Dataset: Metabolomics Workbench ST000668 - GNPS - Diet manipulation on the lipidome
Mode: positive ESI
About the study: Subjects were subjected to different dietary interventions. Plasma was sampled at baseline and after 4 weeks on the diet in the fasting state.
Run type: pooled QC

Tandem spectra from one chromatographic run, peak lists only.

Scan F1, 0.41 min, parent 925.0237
strong (>30%): 268.9978 344.9833 433.0070 508.9830 515.0045 590.9894 672.9979 679.0236 755.0098
medium (5-30%): 262.9812 299.0063 426.9742 426.9890 463.0029 515.0233 544.9689 545.0241 679.0019

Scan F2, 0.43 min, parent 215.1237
strong (>30%): 113.9525 149.9700 172.0940 173.1210 215.1261
medium (5-30%): 60.0883 102.1291 114.0930 131.9626 154.9797 155.1120 157.1020 167.9807 172.1295 192.0174
weak (<5%): 172.1161

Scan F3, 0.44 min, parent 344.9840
strong (>30%): 186.9945 215.1266 262.9783 268.9999 344.9842
medium (5-30%): 104.9934 128.9544 149.9736 156.0865 169.0603 172.0965 172.9878 180.9671 192.0194 199.0305 215.0393 269.2104 328.0823

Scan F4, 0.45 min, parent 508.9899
strong (>30%): 388.1845 433.2408
medium (5-30%): 262.9806 345.1111 345.1967 387.1801 432.2396
weak (<5%): 268.1236 269.0005 345.1819 433.1294

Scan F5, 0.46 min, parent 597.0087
strong (>30%): 388.1832 433.2410
medium (5-30%): 262.9779 267.1223 344.9831 345.1145 345.1812 387.1795 432.2325
weak (<5%): 269.0058 336.9482 345.0953

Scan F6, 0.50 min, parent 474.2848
strong (>30%): 88.1133 432.2379 445.2325 474.2831
medium (5-30%): 387.1802
weak (<5%): 88.0763

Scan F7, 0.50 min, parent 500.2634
strong (>30%): 387.1800 445.2343 474.2827
medium (5-30%): 121.0642 175.1314 432.2368 483.3500 500.2612
weak (<5%): 59.0509 233.1743 267.1244

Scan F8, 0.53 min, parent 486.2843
strong (>30%): 411.1695 425.1353 486.2840
medium (5-30%): 100.1124 425.3111 442.3344
weak (<5%): 387.1798

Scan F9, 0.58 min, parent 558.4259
strong (>30%): 409.1619 558.4195
medium (5-30%): 175.1326 541.3930
weak (<5%): 489.2532 489.3017

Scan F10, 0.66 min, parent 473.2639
strong (>30%): 59.0631 437.1939 473.2653
medium (5-30%): 415.2112

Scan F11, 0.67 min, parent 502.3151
strong (>30%): 88.1131 473.2644 502.3158
medium (5-30%): 437.1930
weak (<5%): 415.2122

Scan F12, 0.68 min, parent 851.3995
strong (>30%): 437.1935 473.2633 502.3156
medium (5-30%): 851.3995

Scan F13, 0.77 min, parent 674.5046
strong (>30%): 415.2116 616.4634 674.5020
medium (5-30%): 175.1326 233.1739 281.1372 387.1821 432.2404 599.4305 657.4770
weak (<5%): 397.2047

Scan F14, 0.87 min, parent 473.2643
strong (>30%): 59.0637 415.2115 473.2641
medium (5-30%): 119.0838 135.0802 295.1227
weak (<5%): 133.0658 281.1341

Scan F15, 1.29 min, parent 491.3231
strong (>30%): 274.2733 491.3235
medium (5-30%): 184.0726 256.2631

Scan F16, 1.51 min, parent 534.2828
strong (>30%): 489.2265 534.2857
medium (5-30%): 223.0629 249.1113 369.1716 506.2531
weak (<5%): 225.0404 299.0604 383.1466

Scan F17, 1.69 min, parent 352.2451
strong (>30%): 180.0990 194.1145 352.2454
medium (5-30%): 81.0215 150.0875 164.1042 192.0988 208.0935 208.1308 210.1092 236.1642 306.2384 335.2120 335.2845 350.2270
weak (<5%): 136.0701 149.0232 222.1460

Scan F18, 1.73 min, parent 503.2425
strong (>30%): 119.0846 503.2383
medium (5-30%): 133.0634 249.1120
weak (<5%): 119.0485 157.1028 420.9889

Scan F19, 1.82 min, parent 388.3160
strong (>30%): 59.0625 388.3161
medium (5-30%): 371.2250 371.3130
weak (<5%): 133.0851 147.0634 259.1914 322.9329

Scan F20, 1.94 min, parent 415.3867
strong (>30%): 336.3256 415.3824
medium (5-30%): 128.1093 128.1503 133.0989 142.1590 319.3035
weak (<5%): 59.0696 175.1500

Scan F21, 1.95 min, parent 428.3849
strong (>30%): 59.0622 336.3235 415.3890
medium (5-30%): 88.1151 210.1881 292.9949 319.3092 352.3259 383.3275 397.3069 415.2882 415.3299 428.3891
weak (<5%): 221.2251 228.1890 301.2903 335.2929 415.2356

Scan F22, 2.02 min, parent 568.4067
strong (>30%): 510.3556
medium (5-30%): 184.0728 473.2634 492.3447 532.3367 568.4073

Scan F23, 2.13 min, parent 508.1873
strong (>30%): 508.1880
medium (5-30%): 223.0635 297.0810 299.0617 371.0993 445.1178 463.1299
weak (<5%): 167.0548 209.1041 225.0417 341.1079 355.0681 367.2854 373.0778 379.1672 429.0882 435.2295 491.2914

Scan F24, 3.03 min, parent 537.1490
strong (>30%): 303.0213 355.0701 371.1033 373.0757
medium (5-30%): 223.0638 268.9727 283.0269 285.0066 285.0164 299.0582 343.0514 355.0990 371.2146 415.1344
weak (<5%): 268.9794

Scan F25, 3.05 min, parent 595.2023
strong (>30%): 371.0993 559.1295
medium (5-30%): 59.0626 223.0613 299.0611 355.0701 373.0830 554.1748 595.1994
weak (<5%): 285.0072 303.0189 519.1376

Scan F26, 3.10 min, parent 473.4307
strong (>30%): 444.3794 473.4276
medium (5-30%): 88.1123 315.1849 328.2241 399.2446 444.2668 444.3336
weak (<5%): 384.2570 413.2672 427.3083

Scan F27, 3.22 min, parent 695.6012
strong (>30%): 351.3079
medium (5-30%): 327.2889 345.3001 695.5985
weak (<5%): 391.2843 436.3432 580.5365

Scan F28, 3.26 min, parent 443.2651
strong (>30%): 327.2200 327.2896 351.3086 443.2686
medium (5-30%): 345.2327 383.2486 390.3575
weak (<5%): 327.0806 350.1935 369.2635 387.2801

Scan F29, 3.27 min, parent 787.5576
strong (>30%): 327.2202 351.3065 443.2664 787.5573
medium (5-30%): 327.2885 345.2317 369.2671 383.2472 387.2767 390.3618 401.2571 653.5019 727.5387
weak (<5%): 443.3376 461.2867 503.3231 635.4849

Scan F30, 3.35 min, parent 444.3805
strong (>30%): 59.0624 149.0229 250.1773 391.2830 408.3065 444.3782
medium (5-30%): 167.0332 178.1167 191.0677 209.0801 236.1612 248.1635 266.1730 279.1582 328.2222 362.3041
weak (<5%): 346.2380 399.2547

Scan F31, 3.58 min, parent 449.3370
strong (>30%): 59.0628 149.0234 391.2844
medium (5-30%): 167.0334 191.0706 209.0796 279.1585 449.3367

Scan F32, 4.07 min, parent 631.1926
strong (>30%): 356.0689 357.0675 358.0678 372.1010 373.0990 374.0987 631.1920
medium (5-30%): 223.0629 224.0637 225.0600 299.0676 300.0624 301.0597 355.0691 371.1008 447.1172 448.1174 596.1545

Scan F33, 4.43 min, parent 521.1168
strong (>30%): 307.1074 338.3416 363.1680 475.2975 492.4082
medium (5-30%): 149.0231 223.0606 251.0494 299.0589 307.1257 321.3174 338.2433 338.2757 419.2316 423.2434 479.2906 492.3177 492.3682

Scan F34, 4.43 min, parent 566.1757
strong (>30%): 223.0626 299.0651 307.1094 338.3403 363.1747 419.2360 475.2976 492.4019 566.1688
medium (5-30%): 149.0228 225.0419 251.0478 321.3143 338.2822 492.2993 521.3918 521.4241 566.1834

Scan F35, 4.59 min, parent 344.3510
strong (>30%): 338.3413
medium (5-30%): 303.3057 321.3141 340.3465 344.3488
weak (<5%): 327.0789

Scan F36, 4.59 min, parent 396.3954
strong (>30%): 59.0632 338.3407
medium (5-30%): 303.3048 321.3160 327.0836 340.3508 344.3480 350.3418 396.3916

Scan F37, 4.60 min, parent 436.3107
strong (>30%): 149.0222 338.3422
medium (5-30%): 71.0879 167.0314 279.1583 303.3037 321.3126 327.0788 340.3467 344.3502 350.3399 391.2815 396.3894 436.3051
weak (<5%): 57.0744

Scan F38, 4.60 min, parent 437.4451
strong (>30%): 149.0231 338.3400 391.2839
medium (5-30%): 150.0257 167.0329 279.1587 303.3066 321.3128 327.0751 340.3455 344.3491 350.3400 392.2849 394.2971 395.2989
weak (<5%): 191.0694 396.3931

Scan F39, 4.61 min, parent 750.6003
strong (>30%): 344.3487 413.2657
medium (5-30%): 338.3421 391.2831 392.2870 436.3410 437.3423 681.6812 750.5966

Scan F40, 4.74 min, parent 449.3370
strong (>30%): 59.0628 360.3244 413.2649
medium (5-30%): 149.0235 209.0798 219.0620 279.0952 301.1449 419.3189
weak (<5%): 163.0800 237.0687 275.1661

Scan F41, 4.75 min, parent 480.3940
strong (>30%): 360.3219 413.2663 478.3876
medium (5-30%): 88.1123 299.0593 301.1421
weak (<5%): 419.3106 449.3473

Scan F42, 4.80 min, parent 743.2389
strong (>30%): 730.2413 743.2366
medium (5-30%): 59.0625

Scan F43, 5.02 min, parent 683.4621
strong (>30%): 670.4673 683.4598
medium (5-30%): 59.0624 385.2930 419.3134 625.4089
weak (<5%): 505.3542

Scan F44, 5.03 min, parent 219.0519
strong (>30%): 98.9750 116.9858 134.9968 177.0436 195.0158 195.0513
medium (5-30%): 56.9693 71.9551 98.9918 133.0969 142.0834 155.0872 158.9985 159.0394 200.0634 203.1374 203.1514 217.0825

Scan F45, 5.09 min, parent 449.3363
strong (>30%): 59.0625 383.3300
medium (5-30%): 449.3362

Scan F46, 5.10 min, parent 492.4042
strong (>30%): 102.1280 383.3309 449.3382 475.2995 492.4052
medium (5-30%): 60.0827 251.0464 307.1064 363.1712 419.2335
weak (<5%): 59.0652 149.0222 449.2785

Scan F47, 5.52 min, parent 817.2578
strong (>30%): 804.2629 817.2579
medium (5-30%): 59.0629 613.5170

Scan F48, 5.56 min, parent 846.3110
strong (>30%): 504.4374 846.3084
medium (5-30%): 88.1125

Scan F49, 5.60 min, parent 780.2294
strong (>30%): 780.2281
medium (5-30%): 299.0661 301.0594 355.0685 356.0697 357.0675 359.0660 361.0256 371.1002 372.1009 373.0978 374.0987 375.0958 431.0855 447.1171 449.1154 745.1905
weak (<5%): 358.0686

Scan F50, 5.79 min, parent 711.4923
strong (>30%): 653.4406 670.4664 698.4995 711.4924
medium (5-30%): 59.0617 413.3241 478.3912 533.3817

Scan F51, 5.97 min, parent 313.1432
strong (>30%): 91.0552 149.0212
medium (5-30%): 59.0681 205.0864 296.2235 307.9546
weak (<5%): 65.0389

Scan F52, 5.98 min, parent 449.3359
strong (>30%): 59.0625 149.0227 391.2830 436.3432
medium (5-30%): 167.0328 191.0690 209.0803 279.1577

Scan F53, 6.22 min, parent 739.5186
strong (>30%): 579.5332
medium (5-30%): 680.5056 681.4689 698.5016 739.5201
weak (<5%): 59.0627 119.0880 253.2494 556.4980

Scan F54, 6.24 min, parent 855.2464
strong (>30%): 579.5327 773.5275 786.5224
medium (5-30%): 207.9978 357.0679 373.1003 820.2070
weak (<5%): 356.0720 358.0670 374.1002 699.4915 768.5688

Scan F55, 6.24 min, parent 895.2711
strong (>30%): 855.2150
medium (5-30%): 579.5347 773.5283 786.5236 820.2081 895.2756
weak (<5%): 357.0673 373.0978

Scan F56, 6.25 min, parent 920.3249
strong (>30%): 786.5214 855.2220
medium (5-30%): 579.5311 773.5241 895.2797
weak (<5%): 373.0997 820.2263 920.3292

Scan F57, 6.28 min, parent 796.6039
strong (>30%): 579.5343 717.5893 796.6035
medium (5-30%): 184.0741 580.5366
weak (<5%): 262.0505 327.2893

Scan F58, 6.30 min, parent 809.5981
strong (>30%): 579.5327 796.6027 809.5999
medium (5-30%): 59.0627 580.5363
weak (<5%): 717.5888 779.5640

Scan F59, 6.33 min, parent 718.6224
strong (>30%): 184.0732
medium (5-30%): 185.0761 700.5818
weak (<5%): 716.2872

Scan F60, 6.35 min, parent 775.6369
strong (>30%): 184.0732 717.5901
medium (5-30%): 718.5921 775.6418

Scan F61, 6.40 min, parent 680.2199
strong (>30%): 299.0609 503.1061 680.2220
medium (5-30%): 341.1080 344.9771 359.0285 415.0358
weak (<5%): 167.0558 239.0944 521.1129 663.4523

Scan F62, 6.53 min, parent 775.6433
strong (>30%): 556.5040 680.4962 739.5697
medium (5-30%): 184.0728 717.5872
weak (<5%): 775.6408

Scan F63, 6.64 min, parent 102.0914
strong (>30%): 60.0465 60.0827
medium (5-30%): 102.0921

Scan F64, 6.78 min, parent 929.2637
strong (>30%): 579.5339 764.5406
medium (5-30%): 355.0690 356.0694 357.0669 358.0685 371.1008 372.1002 373.0969 374.0989 431.0865 432.0861 760.2000 894.2277
weak (<5%): 375.0963 447.1181 448.1173 764.1961

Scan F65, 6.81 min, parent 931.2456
strong (>30%): 579.5341
medium (5-30%): 694.5386 801.5577
weak (<5%): 801.2304

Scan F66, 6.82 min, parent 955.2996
strong (>30%): 579.5340 931.2249 955.3015
medium (5-30%): 694.5390 801.2259 801.5590

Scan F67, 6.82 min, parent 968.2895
strong (>30%): 579.5303 931.2231 955.2986 968.2960
medium (5-30%): 59.0626 694.5405
weak (<5%): 801.2277 801.5562

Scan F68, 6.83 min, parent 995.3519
strong (>30%): 955.2995 968.2932
medium (5-30%): 579.5318 931.2242 995.3463
weak (<5%): 88.1133 694.5403

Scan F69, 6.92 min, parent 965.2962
strong (>30%): 383.3302 965.2964
medium (5-30%): 59.0621

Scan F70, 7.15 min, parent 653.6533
strong (>30%): 102.1273 264.2647 534.5215 554.5372 653.6498
medium (5-30%): 60.0853 265.2728 552.5432
weak (<5%): 101.1089 536.5228

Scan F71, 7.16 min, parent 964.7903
strong (>30%): 574.5151 964.7880
medium (5-30%): 413.2646 653.6519
weak (<5%): 264.2672 534.5204

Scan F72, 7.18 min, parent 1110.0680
strong (>30%): 558.5424 1110.0679
medium (5-30%): 534.5239
weak (<5%): 264.2684 516.5117 552.5337 1104.0564

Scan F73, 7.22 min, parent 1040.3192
strong (>30%): 610.5861 1040.3163
medium (5-30%): 59.0625 574.5151
weak (<5%): 534.5218

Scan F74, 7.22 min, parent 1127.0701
strong (>30%): 574.5157 575.5196
medium (5-30%): 1040.3162
